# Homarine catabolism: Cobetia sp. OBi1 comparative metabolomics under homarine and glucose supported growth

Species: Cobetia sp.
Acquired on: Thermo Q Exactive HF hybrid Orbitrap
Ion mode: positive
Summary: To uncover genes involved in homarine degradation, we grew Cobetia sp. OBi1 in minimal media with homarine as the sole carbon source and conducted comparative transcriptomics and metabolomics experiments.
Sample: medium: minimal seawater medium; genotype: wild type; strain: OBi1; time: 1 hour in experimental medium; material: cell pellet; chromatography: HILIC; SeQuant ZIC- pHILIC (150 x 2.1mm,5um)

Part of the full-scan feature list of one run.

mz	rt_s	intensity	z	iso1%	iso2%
380.068	518	9.8e3	-	-	-
517.119	518	9.2e3	-	-	-
536.166	518	9.2e3	-	-	-
122.060	518	8.3e3	-	-	-
216.096	518	8.3e3	-	-	-
126.128	520	1.6e4	-	-	-
120.066	520	1.3e4	-	-	-
85.040	520	8.8e3	-	-	-
156.150	521	2.8e4	-	-	-
142.080	521	2.7e4	-	-	-
187.144	521	1.8e4	-	-	-
103.051	521	1.8e4	-	-	-
133.063	521	1.5e4	-	-	-
103.087	522	3.2e4	-	-	-
770.088	522	1.3e4	-	-	-
235.093	522	1.3e4	-	-	-
142.087	522	8.0e3	-	-	-
158.154	523	3.4e4	-	-	-
131.084	523	1.2e4	-	-	-
68.050	523	8.4e3	-	-	-
182.033	524	1.2e4	-	-	-
739.581	524	1.2e4	-	-	-
336.327	524	9.2e3	-	-	-
110.097	524	8.7e3	-	-	-
168.069	525	1.6e4	-	-	-
229.200	525	1.1e4	-	-	-
164.137	525	1.0e4	-	-	-
166.086	526	1.0e4	-	-	-
318.301	526	8.9e3	-	-	-
577.576	526	8.8e3	-	-	-
207.018	527	6.1e4	-	-	-
228.069	527	3.4e4	-	-	-
123.092	527	2.3e4	-	-	-
181.998	527	1.9e4	-	-	-
156.139	527	1.0e4	-	-	-
168.158	527	8.1e3	-	-	-
193.002	528	5.4e4	-	-	-
209.013	528	2.3e4	-	-	-
672.279	528	1.6e4	-	-	-
140.011	528	1.3e4	-	-	-
95.019	528	9.6e3	-	-	-
139.095	529	9.3e3	-	-	-
295.129	530	3.4e4	-	-	-
142.080	530	2.4e4	-	-	-
128.048	531	2.9e4	-	-	-
141.984	533	1.4e4	-	-	-
152.071	533	9.1e3	-	-	-
739.581	534	1.1e4	-	-	-
194.071	534	1.1e4	-	-	-
314.545	534	1.1e4	-	-	-
104.108	534	9.0e3	-	-	-
150.113	534	8.6e3	-	-	-
198.149	534	8.3e3	-	-	-
482.406	534	7.9e3	-	-	-
180.982	535	1.9e4	-	-	-
743.096	536	8.8e3	-	-	-
173.129	536	8.5e3	-	-	-
269.035	536	8.1e3	-	-	-
313.984	536	7.9e3	-	-	-
176.092	537	3.0e4	-	-	-
194.998	537	2.3e4	-	-	-
343.006	537	2.0e4	-	-	-
738.581	537	1.2e4	-	-	-
117.068	537	1.0e4	-	-	-
226.181	537	8.5e3	-	-	-
171.186	537	8.3e3	-	-	-
128.071	537	8.2e3	-	-	-
157.170	538	3.2e4	-	-	-
93.022	538	3.0e4	-	-	-
555.536	538	1.3e4	-	-	-
120.095	538	1.2e4	-	-	-
130.123	538	1.2e4	-	-	-
111.081	538	1.0e4	-	-	-
140.057	538	9.0e3	-	-	-
165.139	538	8.2e3	-	-	-
580.571	539	2.0e4	-	-	-
129.139	539	1.5e4	-	-	-
114.105	539	1.1e4	-	-	-
102.067	540	1.8e4	-	-	-
449.050	540	1.8e4	-	-	-
175.054	540	1.1e4	-	-	-
291.273	540	9.5e3	-	-	-
143.064	541	1.5e4	-	-	-
145.097	541	1.5e4	-	-	-
740.085	541	1.1e4	-	-	-
163.076	541	1.1e4	-	-	-
156.139	541	9.5e3	-	-	-
244.264	541	8.7e3	-	-	-
194.048	542	1.6e4	-	-	-
476.188	543	7.9e4	1	20	-
764.098	543	2.8e4	-	-	-
124.112	543	1.7e4	-	-	-
120.096	543	1.7e4	-	-	-
554.537	543	1.5e4	-	-	-
101.108	543	1.4e4	-	-	-
75.096	543	1.3e4	-	-	-
117.068	543	1.2e4	-	-	-
735.994	543	1.1e4	-	-	-
878.068	543	9.2e3	-	-	-
60.058	544	6.1e4	-	-	-
71.069	544	2.2e4	-	-	-
388.118	544	1.9e4	-	-	-
741.576	544	1.2e4	-	-	-
337.052	545	6.2e4	-	-	-
76.103	545	3.5e4	-	-	-
309.552	545	1.8e4	-	-	-
471.558	545	1.6e4	-	-	-
493.215	545	1.6e4	-	-	-
180.038	545	9.6e3	-	-	-
470.559	545	8.7e3	-	-	-
876.071	546	3.7e4	1	48	-
139.988	546	2.9e4	-	-	-
611.057	546	2.1e4	-	-	-
94.046	546	1.8e4	-	-	-
160.097	546	1.5e4	-	-	-
172.153	546	1.2e4	-	-	-
252.145	547	4.1e4	-	-	-
210.197	547	3.8e4	-	-	-
710.572	547	2.0e4	-	-	-
198.011	547	1.9e4	-	-	-
874.573	547	1.5e4	-	-	-
183.150	547	1.3e4	-	-	-
194.010	547	1.3e4	-	-	-
231.134	547	1.3e4	-	-	-
732.000	547	1.2e4	-	-	-
156.102	547	1.1e4	-	-	-
128.144	547	1.1e4	-	-	-
343.042	547	1.0e4	-	-	-
137.079	547	9.0e3	-	-	-
421.550	548	2.6e4	-	-	-
378.134	548	1.8e4	-	-	-
121.065	548	1.2e4	-	-	-
167.155	549	6.7e4	-	-	-
873.077	549	6.6e4	-	-	-
288.088	549	5.0e4	-	-	-
871.079	549	4.0e4	-	-	-
270.149	549	2.8e4	-	-	-
145.069	549	2.8e4	-	-	-
119.050	549	2.8e4	-	-	-
139.018	549	2.1e4	-	-	-
306.081	549	1.9e4	-	-	-
147.044	549	1.8e4	-	-	-
472.556	549	1.8e4	-	-	-
500.055	549	1.7e4	-	-	-
390.055	549	1.4e4	-	-	-
135.030	550	6.7e4	-	-	-
153.041	550	6.1e4	-	-	-
450.049	550	6.0e4	-	-	-
604.066	550	5.8e4	-	-	-
123.044	550	5.6e4	-	-	-
153.054	550	3.8e4	-	-	-
870.081	550	3.6e4	-	-	-
178.123	550	2.9e4	-	-	-
443.059	550	2.9e4	-	-	-
163.097	550	1.9e4	-	-	-
606.562	550	1.4e4	-	-	-
67.042	550	1.1e4	-	-	-
129.066	550	1.1e4	-	-	-
60.067	550	1.1e4	-	-	-
165.055	551	8.0e4	-	-	-
875.073	551	5.0e4	-	-	-
95.050	551	2.1e4	-	-	-
181.015	551	2.0e4	-	-	-
234.041	551	1.8e4	-	-	-
345.003	551	1.7e4	-	-	-
183.074	551	1.1e4	-	-	-
417.555	551	8.5e4	-	-	-
603.067	551	4.9e4	-	-	-
416.557	551	3.5e4	-	-	-
110.035	551	3.2e4	-	-	-
61.049	551	2.9e4	-	-	-
869.083	551	2.0e4	-	-	-
368.547	551	1.4e4	-	-	-
817.077	552	4.7e4	-	-	-
656.071	552	1.5e4	-	-	-
68.050	553	4.7e4	-	-	-
658.067	553	3.3e4	-	-	-
126.038	553	2.4e4	-	-	-
344.042	554	6.2e4	-	-	-
209.043	554	4.0e4	-	-	-
341.046	555	5.0e4	-	-	-
714.566	556	7.8e4	-	-	-
715.565	556	7.0e4	-	-	-
503.052	556	5.7e4	-	-	-
91.055	556	4.7e4	-	-	-
821.071	558	7.1e4	-	-	-
80.050	559	6.3e4	-	-	-
389.057	581	7.2e4	-	-	-
105.091	582	6.1e4	-	-	-
720.021	582	8.0e4	-	-	-
289.042	582	6.0e4	-	-	-
604.066	583	7.7e4	-	-	-
84.058	583	6.1e4	-	-	-
716.027	584	8.6e4	-	-	-
256.082	587	7.6e4	-	-	-
124.039	588	6.3e4	-	-	-
875.073	588	2.5e4	-	-	-
173.021	590	8.5e4	-	-	-
198.011	590	3.3e4	-	-	-
176.129	590	2.1e4	-	-	-
60.067	591	1.8e4	-	-	-
429.010	591	9.9e3	-	-	-
158.027	592	6.6e4	-	-	-
120.056	592	5.1e4	-	-	-
135.048	592	2.9e4	-	-	-
141.103	592	2.7e4	-	-	-
139.051	592	2.0e4	-	-	-
96.056	593	7.6e4	-	-	-
174.076	593	5.7e4	-	-	-
69.046	593	4.9e4	-	-	-
123.056	593	2.7e4	-	-	-
182.033	593	2.6e4	-	-	-
171.085	593	2.0e4	-	-	-
120.081	593	1.6e4	-	-	-
121.051	593	1.5e4	-	-	-
226.054	593	1.5e4	-	-	-
284.100	593	1.2e4	-	-	-
148.112	593	1.0e4	-	-	-
70.041	593	1.0e4	-	-	-
108.069	593	9.3e3	-	-	-
256.264	593	8.5e3	-	-	-
338.342	594	8.3e4	1	31	-
98.061	594	7.6e4	-	-	-
292.116	594	6.2e4	-	-	-
124.076	594	6.0e4	-	-	-
85.077	594	5.5e4	-	-	-
325.036	594	3.6e4	-	-	-
223.978	594	2.6e4	-	-	-
152.057	594	2.3e4	-	-	-
285.014	594	2.3e4	-	-	-
199.181	594	2.2e4	-	-	-
166.073	594	1.7e4	-	-	-
193.134	594	1.6e4	-	-	-
108.081	594	1.5e4	-	-	-
348.981	594	1.5e4	-	-	-
210.059	594	1.4e4	-	-	-
139.076	594	1.3e4	-	-	-
229.200	594	1.3e4	-	-	-
332.146	594	1.3e4	-	-	-
256.166	594	9.9e3	-	-	-
108.045	594	9.7e3	-	-	-
116.071	595	6.0e4	-	-	-
186.077	595	3.9e4	-	-	-
112.076	595	3.4e4	-	-	-
97.085	595	2.6e4	-	-	-
257.154	595	2.5e4	-	-	-
198.098	595	2.3e4	-	-	-
244.119	595	2.2e4	-	-	-
312.041	595	2.1e4	-	-	-
140.071	595	2.1e4	-	-	-
366.117	595	1.8e4	-	-	-
450.991	595	1.6e4	-	-	-
226.108	595	1.5e4	-	-	-
184.031	595	1.5e4	-	-	-
155.054	595	1.4e4	-	-	-
306.996	595	1.4e4	-	-	-
122.071	595	1.4e4	-	-	-
350.122	595	1.3e4	-	-	-
142.048	595	1.2e4	-	-	-
234.186	595	9.1e3	-	-	-
153.091	596	7.6e4	-	-	-
117.114	596	3.0e4	-	-	-
155.087	596	2.6e4	-	-	-
227.039	596	1.2e4	-	-	-
71.069	596	9.4e3	-	-	-
85.040	596	8.7e3	-	-	-
347.018	597	3.0e4	-	-	-
178.072	597	2.0e4	-	-	-
451.116	597	1.6e4	-	-	-
292.036	597	1.6e4	-	-	-
205.057	597	1.4e4	-	-	-
324.078	597	1.3e4	-	-	-
141.114	597	1.0e4	-	-	-
114.055	597	9.6e3	-	-	-
230.917	597	9.5e3	-	-	-
138.907	597	8.6e3	-	-	-
244.264	597	8.0e3	-	-	-
82.946	598	3.6e4	-	-	-
109.077	598	1.5e4	-	-	-
98.919	598	8.4e3	-	-	-
103.087	599	2.5e4	-	-	-
113.046	599	1.9e4	-	-	-
221.988	599	1.8e4	-	-	-
175.054	599	1.0e4	-	-	-
127.073	600	7.8e4	-	-	-
355.935	600	7.2e4	-	-	-
96.922	600	2.3e4	-	-	-
100.051	600	1.4e4	-	-	-
320.182	600	1.3e4	-	-	-
75.064	600	1.1e4	-	-	-
358.201	600	9.4e3	-	-	-
224.909	600	7.9e3	-	-	-
198.043	601	5.7e4	-	-	-
134.081	601	3.6e4	-	-	-
398.995	601	2.7e4	-	-	-
275.124	601	2.6e4	-	-	-
208.935	601	2.5e4	-	-	-
370.047	601	2.4e4	-	-	-
198.124	601	1.7e4	-	-	-
206.103	601	1.4e4	-	-	-
122.081	601	1.4e4	-	-	-
297.106	601	1.4e4	-	-	-
151.097	601	1.1e4	-	-	-
302.306	601	8.1e3	-	-	-
152.949	601	8.0e3	-	-	-
180.004	602	1.9e4	-	-	-
121.063	602	1.4e4	-	-	-
73.085	602	1.3e4	-	-	-
115.095	602	1.3e4	-	-	-
196.013	602	1.1e4	-	-	-
375.118	602	8.8e3	-	-	-
262.238	602	7.8e3	-	-	-
111.067	603	3.2e4	-	-	-
383.400	603	1.2e4	-	-	-
171.074	603	1.2e4	-	-	-
121.975	603	1.2e4	-	-	-
107.090	603	9.9e3	-	-	-
156.139	603	8.4e3	-	-	-
112.051	604	2.7e4	-	-	-
129.041	604	2.4e4	-	-	-
275.074	604	2.3e4	-	-	-
220.134	604	1.3e4	-	-	-
315.052	604	1.1e4	-	-	-
249.106	604	1.1e4	-	-	-
174.113	604	1.1e4	-	-	-
270.119	604	9.7e3	-	-	-
186.186	604	9.4e3	-	-	-
385.100	604	8.8e3	-	-	-
305.070	604	8.3e3	-	-	-
168.003	604	8.3e3	-	-	-
115.051	604	8.0e3	-	-	-
150.113	604	7.9e3	-	-	-
147.074	605	3.5e4	-	-	-
91.051	605	2.7e4	-	-	-
272.143	605	1.4e4	-	-	-
124.100	605	1.3e4	-	-	-
361.068	605	1.2e4	-	-	-
158.118	605	1.0e4	-	-	-
179.065	605	9.7e3	-	-	-
217.089	605	8.2e3	-	-	-
126.103	605	8.1e3	-	-	-
124.041	606	1.3e4	-	-	-
400.993	606	1.2e4	-	-	-
220.075	606	1.0e4	-	-	-
120.081	606	9.9e3	-	-	-
185.165	606	8.7e3	-	-	-
171.138	606	7.9e3	-	-	-
106.053	607	3.0e4	-	-	-
187.145	607	2.1e4	-	-	-
189.985	607	2.1e4	-	-	-
141.984	607	1.6e4	-	-	-
224.100	607	9.6e3	-	-	-
192.087	607	8.2e3	-	-	-
126.075	608	1.5e4	-	-	-
173.129	608	1.1e4	-	-	-
111.081	608	1.0e4	-	-	-
94.053	608	9.4e3	-	-	-
810.135	609	3.3e4	1	32	-
182.068	609	1.3e4	-	-	-
148.097	610	7.5e4	-	-	-
261.145	610	5.5e4	-	-	-
247.166	610	2.3e4	-	-	-
96.064	610	1.8e4	-	-	-
186.197	610	8.3e3	-	-	-
456.884	610	8.2e3	-	-	-
191.103	611	2.1e4	-	-	-
339.087	611	1.4e4	-	-	-
305.085	612	1.3e4	-	-	-
332.076	612	1.3e4	-	-	-
268.155	612	9.6e3	-	-	-
205.069	613	5.7e4	-	-	-
125.108	613	2.9e4	-	-	-
140.959	613	1.4e4	-	-	-
104.037	613	1.0e4	-	-	-
202.069	613	9.5e3	-	-	-
278.996	613	8.0e3	-	-	-
234.098	614	8.3e3	-	-	-
141.955	614	8.0e3	-	-	-
233.064	616	3.2e4	-	-	-
78.956	616	1.4e4	-	-	-
106.075	616	1.3e4	-	-	-
182.048	616	1.1e4	-	-	-
128.071	617	7.5e4	-	-	-
186.953	617	3.9e4	-	-	-
269.035	617	3.3e4	-	-	-
354.052	617	2.2e4	-	-	-
144.928	617	1.8e4	-	-	-
125.038	617	1.7e4	-	-	-
834.121	617	1.5e4	-	-	-
82.066	617	1.2e4	-	-	-
107.967	617	1.2e4	-	-	-
228.049	617	1.2e4	-	-	-
190.045	617	1.0e4	-	-	-
357.099	617	8.7e3	-	-	-
230.917	617	8.2e3	-	-	-
117.139	617	8.0e3	-	-	-
87.064	617	7.8e3	-	-	-
301.083	618	6.9e4	1	13	-
143.154	618	4.3e4	-	-	-
354.099	618	4.1e4	-	-	-
